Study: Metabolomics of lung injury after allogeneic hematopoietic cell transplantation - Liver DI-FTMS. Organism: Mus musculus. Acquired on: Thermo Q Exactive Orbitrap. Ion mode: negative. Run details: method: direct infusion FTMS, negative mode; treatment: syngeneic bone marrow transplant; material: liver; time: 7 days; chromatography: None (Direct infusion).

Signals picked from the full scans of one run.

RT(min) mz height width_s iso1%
7.44 800.538 6.6e4 75 -
7.53 235.171 1.3e5 237 -
7.53 903.771 6.8e4 48 -
7.62 287.142 8.0e4 65 -
7.62 870.521 7.8e4 43 -
7.80 919.743 2.4e5 232 90
7.80 939.722 9.3e4 183 -
7.80 654.487 7.1e4 92 -
7.80 874.583 6.6e4 86 -
7.89 1450.987 7.3e4 75 -
7.89 1107.820 7.1e4 38 -
7.89 768.518 6.9e4 27 -
7.98 889.574 8.0e4 81 -
8.15 890.711 4.0e5 124 -
8.15 825.580 1.9e5 86 -
8.15 909.785 6.9e4 32 -
8.24 886.555 2.8e6 156 -
8.24 216.082 8.2e5 65 -
8.24 1339.813 4.6e5 113 -
8.24 852.591 9.9e4 70 -
8.24 974.834 7.2e4 86 -
8.33 795.543 8.4e5 162 -
8.33 869.568 2.4e5 302 -
8.33 863.540 7.5e4 59 -
8.33 773.535 7.4e4 59 -
8.33 683.596 6.8e4 86 -
8.42 827.586 1.2e5 140 -
8.42 860.618 7.5e4 75 -
8.60 907.784 7.9e4 48 -
8.69 916.726 3.2e5 48 -
8.69 850.584 2.1e5 48 -
8.69 865.707 8.6e4 178 -
8.69 873.580 7.9e4 108 -
8.69 857.590 7.3e4 102 -
8.78 737.589 6.7e4 48 -
8.87 925.765 7.3e4 32 -
8.96 1524.801 7.9e4 27 -
9.05 825.579 1.6e5 22 -
9.05 901.765 8.3e4 199 -
9.14 939.722 1.1e5 65 74
9.14 909.784 8.4e4 81 -
9.14 824.551 8.4e4 156 -
9.32 217.085 7.4e4 135 -
9.32 657.506 6.8e4 70 -
9.41 1339.812 3.8e5 38 -
9.59 216.082 9.0e5 54 -
9.59 890.710 3.7e5 48 -
9.59 768.547 2.6e5 32 -
9.59 902.768 8.1e4 48 -
9.68 1566.699 6.6e4 27 -
10.04 1339.813 3.8e5 43 -
10.04 683.596 7.1e4 32 -
